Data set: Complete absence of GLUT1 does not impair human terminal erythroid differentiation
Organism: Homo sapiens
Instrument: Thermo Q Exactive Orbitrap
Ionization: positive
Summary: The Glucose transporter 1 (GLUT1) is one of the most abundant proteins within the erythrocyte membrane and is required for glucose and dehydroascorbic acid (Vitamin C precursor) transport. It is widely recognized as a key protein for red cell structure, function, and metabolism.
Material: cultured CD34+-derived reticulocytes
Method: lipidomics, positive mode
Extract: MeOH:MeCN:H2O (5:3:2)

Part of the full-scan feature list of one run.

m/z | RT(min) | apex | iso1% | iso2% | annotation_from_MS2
812.5420 | 2.80 | 3.0e7 | 50 | 13 |
627.5334 | 2.80 | 2.0e6 | 44 | - |
788.5425 | 2.80 | 1.4e6 | - | - | PS 36:2, C42H78NO10P [M+H]+
834.5240 | 2.80 | 1.3e6 | 41 | - |
904.5889 | 2.80 | 1.0e6 | 53 | - |
1267.8323 | 2.80 | 9.4e5 | 74 | 33 |
854.5679 | 2.80 | 5.4e5 | - | - | C48H82NNaO8P+
505.3993 | 2.80 | 4.7e5 | 36 | - |
1283.8273 | 2.80 | 4.5e5 | 88 | - |
719.5682 | 2.80 | 3.7e5 | 40 | - |
737.4997 | 2.80 | 3.6e5 | - | - |
728.5765 | 2.80 | 3.0e5 | - | - |
519.3425 | 2.80 | 2.6e5 | - | - |
341.3044 | 2.80 | 2.0e5 | - | - |
838.5564 | 2.82 | 5.8e6 | 49 | - |
830.5676 | 2.82 | 2.6e6 | 55 | - |
715.5734 | 2.82 | 8.8e5 | - | - | SM 35:2;O2, C40H79N2O6P [M+H]+
888.6197 | 2.82 | 7.8e5 | - | - |
860.5375 | 2.82 | 3.5e5 | 48 | - |
653.5484 | 2.82 | 2.8e5 | - | - |
718.5362 | 2.82 | 2.4e5 | 45 | - |
827.5614 | 2.82 | 1.7e5 | - | - |
780.5518 | 2.84 | 2.1e7 | 49 | - |
756.5518 | 2.84 | 1.1e7 | 45 | - |
462.1454 | 2.84 | 9.3e6 | 36 | 23 |
838.6045 | 2.84 | 7.3e6 | 51 | - |
445.1190 | 2.84 | 6.4e6 | 37 | 22 |
814.6047 | 2.84 | 3.1e6 | 55 | - |
768.5519 | 2.84 | 2.1e6 | 47 | - |
826.6039 | 2.84 | 7.1e5 | - | - |
429.0876 | 2.84 | 6.2e5 | 29 | - |
778.5337 | 2.84 | 2.5e5 | - | - |
703.5730 | 2.86 | 1.0e8 | 44 | 11 |
706.5364 | 2.86 | 6.2e6 | - | - | PC 30:0, C38H76NO8P [M+H]+
744.5518 | 2.86 | 4.0e6 | 51 | - | C41H79NO8P+
725.5549 | 2.86 | 3.3e6 | - | - |
738.5051 | 2.86 | 2.6e6 | 44 | - |
184.0729 | 2.86 | 2.5e6 | 6 | - |
776.5783 | 2.86 | 8.7e5 | - | - |
856.5799 | 2.86 | 3.7e5 | - | - |
804.6096 | 2.86 | 2.4e5 | - | - |
806.5667 | 2.88 | 7.2e7 | 51 | - | PC 38:6, C46H80NO8P [M+H]+
732.5517 | 2.88 | 2.9e7 | 44 | 12 |
864.6198 | 2.88 | 2.5e7 | 54 | - |
729.5884 | 2.88 | 2.1e7 | 45 | 12 |
840.5726 | 2.88 | 6.9e6 | 48 | 14 |
828.5492 | 2.88 | 2.0e6 | - | - |
770.5661 | 2.88 | 1.8e6 | 47 | - |
924.2672 | 2.88 | 1.8e6 | - | - |
1251.8352 | 2.88 | 1.4e6 | 73 | - |
794.5655 | 2.88 | 1.2e6 | 44 | - |
714.5050 | 2.88 | 9.9e5 | 39 | 9 |
890.6342 | 2.88 | 7.2e5 | 51 | - |
1249.8206 | 2.88 | 6.0e5 | - | - |
862.5523 | 2.88 | 4.6e5 | - | - |
852.6189 | 2.88 | 4.4e5 | - | - |
782.5666 | 2.90 | 1.9e8 | 48 | - |
840.6193 | 2.90 | 3.1e7 | 51 | - |
804.5486 | 2.90 | 4.3e6 | 52 | - |
832.5821 | 2.90 | 3.8e6 | 44 | - | PC 40:7, C48H82NO8P [M+H]+
1210.8088 | 2.90 | 1.5e6 | 88 | 37 |
820.5213 | 2.90 | 1.1e6 | 42 | - |
1226.8044 | 2.90 | 4.5e5 | 87 | - |
707.5893 | 2.90 | 4.1e5 | - | - |
755.6048 | 2.90 | 3.6e5 | - | - | SM 38:3;O2, C43H83N2O6P [M+H]+
728.5579 | 2.90 | 2.9e5 | - | - |
752.5199 | 2.90 | 1.8e5 | - | - |
758.5671 | 2.92 | 3.7e8 | 46 | - | C42H81NO8P+
816.6195 | 2.92 | 2.4e7 | 51 | - |
764.5203 | 2.92 | 9.2e6 | 44 | - | C43H75NO8P+
717.5881 | 2.92 | 2.0e6 | - | - | SM 35:1;O2, C40H81N2O6P [M+H]+
796.5226 | 2.92 | 1.4e6 | 50 | - |
720.5512 | 2.92 | 1.3e6 | - | - | PC 31:0, C39H78NO8P [M+H]+
690.5046 | 2.92 | 4.2e5 | - | - |
889.6964 | 2.92 | 1.7e5 | - | - |
740.5204 | 2.94 | 4.0e7 | 45 | - |
808.5817 | 2.94 | 3.4e7 | 51 | - |
746.5673 | 2.94 | 6.5e6 | 45 | - |
790.5352 | 2.94 | 5.4e6 | 49 | - |
866.6325 | 2.94 | 4.9e6 | 48 | - |
722.5100 | 2.94 | 3.7e6 | 47 | - | C41H73NO7P+
762.5031 | 2.94 | 8.9e5 | 54 | - |
820.5815 | 2.94 | 7.9e5 | - | - | C47H83NO8P+
710.5097 | 2.94 | 5.3e5 | - | - |
784.5817 | 2.97 | 1.2e8 | 48 | - |
766.5359 | 2.97 | 4.1e7 | 48 | - |
842.6350 | 2.97 | 1.7e7 | 54 | 14 |
716.5207 | 2.97 | 7.5e6 | 47 | - |
796.5819 | 2.97 | 5.6e6 | 49 | 29 |
816.5528 | 2.97 | 4.9e5 | - | - |
155.1539 | 2.97 | 2.2e5 | - | - |
536.1641 | 2.99 | 5.1e7 | 51 | 32 |
768.5869 | 2.99 | 3.0e7 | 48 | 14 |
734.5674 | 2.99 | 2.9e7 | 45 | 12 |
766.5718 | 2.99 | 1.5e7 | 52 | - |
742.5347 | 2.99 | 1.5e7 | 45 | - |
742.5722 | 2.99 | 1.4e7 | 45 | - |
772.5824 | 2.99 | 1.1e7 | 48 | - | C43H82NO8P [M+H]+
731.6042 | 2.99 | 9.4e6 | 49 | - |
748.5256 | 2.99 | 9.4e6 | 50 | - | C43H75NO7P+
792.5873 | 2.99 | 4.7e6 | 56 | - |
826.6401 | 2.99 | 3.7e6 | - | - |
792.5502 | 2.99 | 3.0e6 | 48 | - |
824.6249 | 2.99 | 2.0e6 | - | - |
132.1380 | 2.99 | 1.5e6 | - | - |
830.6354 | 2.99 | 1.5e6 | 53 | - |
793.6237 | 2.99 | 1.3e6 | - | - |
822.5968 | 2.99 | 7.3e5 | - | - |
756.5494 | 2.99 | 7.1e5 | - | - |
850.6402 | 2.99 | 6.2e5 | - | - |
770.5086 | 2.99 | 3.2e5 | - | - |
760.5827 | 3.01 | 3.3e8 | 47 | 12 | C42H82NO8P [M+H]+
818.6354 | 3.01 | 2.7e7 | 48 | 13 |
724.5255 | 3.01 | 2.6e7 | 47 | 16 |
794.6028 | 3.01 | 1.6e7 | 50 | - |
834.5978 | 3.01 | 1.2e7 | 52 | - | PC 40:6, C48H84NO8P [M+H]+
757.6200 | 3.01 | 5.0e6 | 46 | - | SM 38:2;O2, C43H85N2O6P [M+H]+
774.5412 | 3.01 | 4.0e6 | 51 | - | C45H77NO7P+
798.5381 | 3.01 | 1.5e6 | 54 | - |
852.6551 | 3.01 | 1.4e6 | 55 | - |
892.6514 | 3.01 | 1.0e6 | 50 | - |
754.5361 | 3.01 | 7.1e5 | - | - |
746.5079 | 3.01 | 5.6e5 | - | - |
190.1430 | 3.01 | 5.0e5 | - | - |
816.5858 | 3.01 | 4.1e5 | - | - |
364.2603 | 3.01 | 2.7e5 | - | - |
856.6475 | 3.01 | 1.8e5 | - | - |
810.5979 | 3.03 | 1.0e8 | 51 | - | C46H84NO8P [M+H]+
750.5410 | 3.03 | 2.8e7 | 47 | - |
868.6508 | 3.03 | 1.3e7 | 51 | 22 |
832.5812 | 3.03 | 1.8e6 | 47 | - |
700.5261 | 3.03 | 1.7e6 | - | - |
783.6352 | 3.03 | 1.7e6 | 48 | - |
780.5876 | 3.03 | 1.0e6 | 61 | - |
748.5825 | 3.03 | 8.8e5 | 54 | - |
1192.7986 | 3.03 | 5.7e5 | 79 | - |
361.2727 | 3.03 | 3.2e5 | - | - |
829.6549 | 3.03 | 2.1e5 | - | - |
860.6127 | 3.03 | 1.9e5 | - | - |
786.5982 | 3.05 | 1.8e8 | 49 | - | C44H85NO8P+
1194.8147 | 3.05 | 3.6e7 | 81 | 35 |
844.6510 | 3.05 | 2.2e7 | 54 | - |
718.5363 | 3.05 | 1.3e7 | - | - |
836.6121 | 3.05 | 7.1e6 | 54 | - |
1235.8416 | 3.05 | 4.9e6 | 81 | 39 |
809.6504 | 3.05 | 3.5e6 | - | - |
782.6032 | 3.05 | 9.8e5 | 34 | - |
894.6654 | 3.05 | 8.5e5 | 54 | - |
824.5547 | 3.05 | 6.7e5 | - | - | C44H84KNO8P+
772.5232 | 3.05 | 5.7e5 | 50 | - |
756.5869 | 3.05 | 5.0e5 | - | - |
768.5519 | 3.07 | 1.9e7 | 48 | 14 |
813.6157 | 3.07 | 1.2e7 | 29 | - |
744.5522 | 3.07 | 1.1e7 | 46 | - |
744.5878 | 3.07 | 8.9e6 | 47 | - |
774.5984 | 3.07 | 7.6e6 | 44 | 10 |
794.5669 | 3.07 | 4.7e6 | 50 | - |
738.5411 | 3.07 | 2.1e6 | - | - |
720.5877 | 3.07 | 1.5e6 | 44 | - |
429.3717 | 3.07 | 1.1e6 | - | - | C29H49O2+
803.6449 | 3.07 | 4.6e5 | - | - |
627.5326 | 3.07 | 4.4e5 | - | - |
746.6036 | 3.09 | 1.1e7 | 47 | - |
820.6178 | 3.09 | 1.5e6 | 45 | - | PC O-40:6, C48H86NO7P [M+H]+
800.6130 | 3.09 | 8.5e5 | - | - |
804.6556 | 3.09 | 8.2e5 | - | - |
449.3366 | 3.09 | 7.3e5 | 28 | - |
732.5532 | 3.09 | 4.7e5 | - | - |
764.5576 | 3.09 | 4.7e5 | 54 | - |
788.6142 | 3.11 | 6.5e7 | 49 | 14 | PC 36:1, C44H86NO8P [M+H]+
796.6188 | 3.11 | 9.1e6 | 52 | 15 |
846.6671 | 3.11 | 7.2e6 | 52 | - |
776.5568 | 3.11 | 5.8e6 | 51 | - |
772.6192 | 3.11 | 3.9e6 | 50 | - | PC O-36:2, C44H86NO7P [M+H]+
610.1830 | 3.11 | 3.3e6 | - | - |
702.5414 | 3.11 | 3.0e6 | 41 | - |
838.6295 | 3.11 | 2.6e6 | 52 | - |
822.6342 | 3.11 | 2.3e6 | 51 | - |
759.6357 | 3.11 | 1.1e6 | - | - |
854.6717 | 3.11 | 1.0e6 | 53 | - |
826.5680 | 3.11 | 4.9e5 | - | - |
758.6036 | 3.11 | 4.6e5 | 33 | - |
830.6732 | 3.11 | 3.8e5 | - | - |
896.6804 | 3.11 | 3.0e5 | - | - |
811.6665 | 3.13 | 2.9e7 | 52 | - | SM 42:3;O2, C47H91N2O6P [M+H]+
752.5572 | 3.13 | 2.8e7 | 47 | 18 |
778.5723 | 3.13 | 8.5e6 | 50 | - |
785.6513 | 3.13 | 7.8e6 | 52 | 15 | SM 40:2;O2, C45H89N2O6P [M+H]+
728.5572 | 3.13 | 2.9e6 | 44 | - | C41H79NO7P+
796.5834 | 3.13 | 1.8e6 | 46 | - | C45H83NO8P+
833.6485 | 3.13 | 1.2e6 | 48 | - | C47H91N2O6P [M+Na]+
815.6294 | 3.13 | 1.1e6 | - | - |
800.5546 | 3.13 | 4.7e5 | 47 | - | C45H80NNaO7P+
721.5054 | 3.15 | 2.1e7 | 49 | 15 |
663.4525 | 3.15 | 1.7e7 | 45 | 12 | C42H64O4P+
680.4790 | 3.15 | 4.7e6 | 47 | - |
764.5727 | 3.15 | 2.9e6 | - | - |
746.5681 | 3.15 | 2.1e6 | 43 | - |
837.6793 | 3.15 | 5.1e5 | - | - |
772.5833 | 3.15 | 4.3e5 | - | - |
